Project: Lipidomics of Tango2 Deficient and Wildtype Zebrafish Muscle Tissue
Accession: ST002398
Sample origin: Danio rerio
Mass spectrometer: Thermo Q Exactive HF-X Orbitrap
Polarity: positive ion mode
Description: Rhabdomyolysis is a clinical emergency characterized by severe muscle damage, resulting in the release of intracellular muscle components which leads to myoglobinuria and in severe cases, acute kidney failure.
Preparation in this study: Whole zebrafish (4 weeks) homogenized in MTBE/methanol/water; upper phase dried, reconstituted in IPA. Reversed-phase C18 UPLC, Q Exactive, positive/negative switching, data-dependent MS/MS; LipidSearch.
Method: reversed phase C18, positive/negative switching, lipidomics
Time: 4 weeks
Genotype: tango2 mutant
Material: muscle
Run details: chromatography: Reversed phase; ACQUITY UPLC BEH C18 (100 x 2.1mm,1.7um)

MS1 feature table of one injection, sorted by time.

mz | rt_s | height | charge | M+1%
783.6398 | 683 | 3.4e7 | 1 | 46
1562.2142 | 683 | 2.8e7 | 1 | 90
1574.2156 | 683 | 2.6e7 | 1 | 82
656.5687 | 683 | 2.1e7 | - | -
1537.2011 | 683 | 1.5e7 | 1 | 54
1608.2022 | 683 | 1.2e7 | 1 | 115
1601.2348 | 683 | 1.0e7 | - | -
1652.2573 | 683 | 9.7e6 | 1 | 98
1497.2005 | 683 | 8.6e6 | - | -
1569.1892 | 683 | 7.6e6 | 1 | 74
1595.1919 | 683 | 7.5e6 | - | -
1557.1784 | 683 | 5.4e6 | - | -
563.5386 | 683 | 4.9e6 | - | -
1678.2762 | 683 | 4.5e6 | - | -
1584.2024 | 684 | 2.0e7 | 1 | 105
1626.2463 | 684 | 1.7e7 | 1 | 73
1546.1867 | 684 | 1.6e7 | - | -
1558.1806 | 684 | 9.2e6 | 1 | 78
1614.2535 | 684 | 8.9e6 | 1 | 106
1520.1756 | 684 | 7.7e6 | - | -
1544.1813 | 684 | 5.3e6 | - | -
1637.2665 | 684 | 4.7e6 | - | -
1610.2475 | 685 | 3.4e7 | 1 | 96
1572.1910 | 685 | 1.9e7 | - | -
751.5244 | 685 | 5.0e6 | - | -
504.3449 | 685 | 3.7e6 | - | -
1573.2725 | 686 | 5.4e7 | - | -
660.5560 | 686 | 2.8e7 | 1 | 47
643.5297 | 686 | 2.2e7 | 1 | 47
794.6253 | 686 | 1.6e7 | 1 | 40
1598.2116 | 686 | 1.6e7 | 1 | 80
1586.2399 | 686 | 1.5e7 | 1 | 87
1517.1740 | 686 | 1.0e7 | 1 | 79
218.8148 | 686 | 9.7e6 | - | -
524.3716 | 686 | 9.5e6 | - | -
1583.2432 | 686 | 9.1e6 | - | -
1623.2105 | 686 | 6.1e6 | - | -
1597.1972 | 686 | 4.8e6 | - | -
1533.1740 | 686 | 3.8e6 | - | -
1574.2560 | 688 | 4.7e7 | 1 | 53
1628.2665 | 688 | 4.0e7 | 1 | 94
1564.2236 | 688 | 1.5e7 | 1 | 52
804.5924 | 688 | 1.4e7 | 1 | 51
1535.2229 | 688 | 1.4e7 | - | -
780.6360 | 688 | 1.0e7 | 1 | 53
805.6552 | 688 | 5.9e6 | - | -
1590.2288 | 688 | 5.8e6 | - | -
694.6351 | 688 | 4.7e6 | - | -
970.7158 | 688 | 3.6e6 | - | -
1599.2840 | 689 | 4.5e7 | 1 | 101
1547.2508 | 689 | 4.2e7 | - | -
902.6647 | 689 | 2.9e7 | 1 | 58
625.5187 | 689 | 2.4e7 | 1 | 48
826.5710 | 689 | 1.7e7 | 1 | 49
1780.3264 | 689 | 1.5e7 | 1 | 110
642.5468 | 689 | 1.3e7 | - | -
699.5947 | 689 | 7.7e6 | - | -
799.6401 | 690 | 2.4e7 | 1 | 19
810.6394 | 690 | 1.7e7 | - | -
1566.1836 | 690 | 1.4e7 | 1 | 112
791.5650 | 690 | 1.3e7 | - | -
1594.1791 | 690 | 1.2e7 | - | -
1664.2619 | 690 | 9.8e6 | 1 | 124
1654.2725 | 690 | 8.8e6 | 1 | 105
333.2788 | 690 | 8.2e6 | - | -
537.4881 | 690 | 6.7e6 | - | -
784.5853 | 691 | 7.5e7 | 1 | 48
716.5590 | 691 | 4.9e7 | 1 | 50
808.5846 | 691 | 4.5e7 | 1 | 46
264.2687 | 691 | 3.8e7 | 1 | 21
754.6196 | 691 | 2.9e7 | 1 | 58
667.5663 | 691 | 1.8e7 | 1 | 56
833.6510 | 691 | 1.5e7 | 1 | 56
736.6129 | 691 | 1.4e7 | - | -
566.5504 | 691 | 1.3e7 | - | -
771.5517 | 691 | 1.2e7 | - | -
387.2901 | 691 | 1.2e7 | - | -
530.5300 | 691 | 1.1e7 | - | -
363.2894 | 691 | 1.1e7 | - | -
690.5437 | 691 | 9.4e6 | - | -
600.5723 | 691 | 7.6e6 | - | -
592.5665 | 691 | 6.8e6 | - | -
574.5558 | 691 | 6.0e6 | - | -
1530.1467 | 691 | 5.6e6 | 1 | 120
378.2768 | 691 | 4.8e6 | - | -
487.2825 | 691 | 4.4e6 | - | -
774.6372 | 693 | 2.2e7 | 1 | 45
662.5715 | 693 | 1.3e7 | - | -
806.6488 | 693 | 1.3e7 | - | -
643.5671 | 693 | 1.2e7 | - | -
588.5324 | 693 | 8.9e6 | - | -
1591.2461 | 693 | 8.4e6 | - | -
874.6659 | 693 | 5.9e6 | - | -
636.5567 | 694 | 7.4e7 | 1 | 58
619.5299 | 694 | 6.6e7 | 1 | 49
601.5194 | 694 | 6.3e7 | 1 | 44
335.2580 | 694 | 5.2e7 | 1 | 20
653.5506 | 694 | 3.2e7 | 1 | 49
790.5628 | 694 | 2.3e7 | - | -
754.5753 | 694 | 2.1e7 | 1 | 54
1806.3363 | 694 | 1.9e7 | 1 | 131
642.6037 | 694 | 1.9e7 | 1 | 42
1779.3390 | 694 | 1.5e7 | - | -
1832.3436 | 694 | 1.3e7 | 1 | 131
624.5925 | 694 | 1.3e7 | 1 | 40
631.5303 | 694 | 1.2e7 | - | -
681.5823 | 694 | 1.1e7 | 1 | 57
648.5561 | 694 | 1.0e7 | - | -
1525.1326 | 694 | 7.5e6 | 1 | 146
657.4857 | 694 | 5.8e6 | - | -
633.5762 | 694 | 5.3e6 | - | -
261.2213 | 694 | 5.1e6 | - | -
613.5196 | 694 | 4.7e6 | - | -
570.5476 | 695 | 8.0e7 | 1 | 41
1040.7089 | 695 | 5.5e7 | 1 | 71
346.3333 | 695 | 4.5e7 | 1 | 27
299.2581 | 695 | 3.5e7 | 1 | 22
784.6230 | 695 | 2.3e7 | - | -
641.5124 | 695 | 2.3e7 | 1 | 41
609.5243 | 695 | 2.1e7 | - | -
327.2895 | 695 | 1.8e7 | 1 | 21
1794.3406 | 695 | 1.7e7 | 1 | 112
644.5634 | 695 | 1.4e7 | - | -
649.5153 | 695 | 1.4e7 | 1 | 39
1056.6850 | 695 | 1.4e7 | 1 | 65
1024.7339 | 695 | 1.3e7 | 1 | 58
1821.3549 | 695 | 1.0e7 | - | -
606.5856 | 695 | 1.0e7 | - | -
610.5397 | 695 | 1.0e7 | - | -
1561.1682 | 695 | 7.8e6 | - | -
1793.3234 | 695 | 5.2e6 | - | -
848.6534 | 696 | 6.6e7 | 1 | 53
1764.2908 | 696 | 2.7e7 | 1 | 118
579.5352 | 696 | 2.4e7 | 1 | 47
720.5539 | 696 | 2.4e7 | 1 | 44
563.5040 | 696 | 2.0e7 | 1 | 48
764.6415 | 696 | 1.2e7 | 1 | 51
624.5566 | 696 | 1.2e7 | 1 | 49
325.2738 | 696 | 1.2e7 | - | -
1542.1453 | 696 | 9.8e6 | - | -
721.5943 | 696 | 8.8e6 | - | -
308.2949 | 696 | 8.6e6 | - | -
1544.1583 | 696 | 7.5e6 | - | -
598.5410 | 696 | 5.9e6 | - | -
569.5413 | 696 | 5.0e6 | - | -
1500.1421 | 696 | 5.0e6 | 1 | 90
1516.1319 | 696 | 4.3e6 | - | -
589.5195 | 698 | 2.9e7 | 1 | 45
768.5524 | 698 | 2.6e7 | 1 | 48
826.6605 | 698 | 2.1e7 | - | -
1518.1487 | 698 | 1.1e7 | 1 | 89
367.3208 | 698 | 1.1e7 | - | -
1522.1874 | 698 | 9.8e6 | - | -
1534.1810 | 698 | 8.8e6 | 1 | 88
1549.2006 | 698 | 8.4e6 | - | -
1537.1201 | 698 | 6.4e6 | 1 | 81
889.6495 | 698 | 4.5e6 | - | -
771.5737 | 698 | 4.4e6 | - | -
714.5940 | 698 | 3.9e6 | - | -
786.6430 | 699 | 3.2e7 | 1 | 42
870.6579 | 699 | 1.6e7 | - | -
712.5871 | 699 | 1.3e7 | - | -
675.5540 | 699 | 1.2e7 | 1 | 54
1462.1237 | 699 | 1.2e7 | 1 | 80
695.5601 | 699 | 9.7e6 | - | -
780.6708 | 699 | 7.7e6 | - | -
575.5399 | 699 | 7.4e6 | - | -
860.6173 | 699 | 6.3e6 | 1 | 74
880.7071 | 699 | 4.6e6 | 1 | 76
743.5776 | 699 | 3.7e6 | - | -
651.5353 | 700 | 5.3e7 | 1 | 46
893.6821 | 700 | 5.3e7 | 1 | 32
806.5697 | 700 | 4.6e7 | - | -
626.5871 | 700 | 4.4e7 | 1 | 44
311.2370 | 700 | 3.1e7 | 1 | 27
707.5020 | 700 | 2.8e7 | 1 | 53
756.5542 | 700 | 1.5e7 | 1 | 55
293.2264 | 700 | 1.4e7 | - | -
833.5896 | 700 | 8.7e6 | - | -
698.6663 | 700 | 8.7e6 | - | -
845.6525 | 700 | 8.6e6 | - | -
808.6683 | 700 | 8.1e6 | - | -
930.7241 | 700 | 7.6e6 | 1 | 71
896.6745 | 700 | 7.3e6 | - | -
857.7132 | 700 | 5.9e6 | 1 | 68
1167.8121 | 700 | 4.4e6 | - | -
772.5855 | 701 | 6.0e7 | 1 | 49
834.6009 | 701 | 5.0e7 | 1 | 56
631.5663 | 701 | 4.5e7 | 1 | 48
863.7020 | 701 | 3.4e7 | 1 | 51
639.5353 | 701 | 1.7e7 | 1 | 48
656.5668 | 701 | 1.7e7 | - | -
738.6258 | 701 | 1.4e7 | - | -
768.5909 | 701 | 1.1e7 | 1 | 53
964.9267 | 701 | 7.6e6 | 1 | 58
831.6555 | 701 | 6.8e6 | - | -
576.5717 | 701 | 4.7e6 | - | -
703.5760 | 701 | 4.0e6 | - | -
804.5916 | 703 | 6.1e7 | 1 | 55
387.2903 | 703 | 3.2e7 | 1 | 29
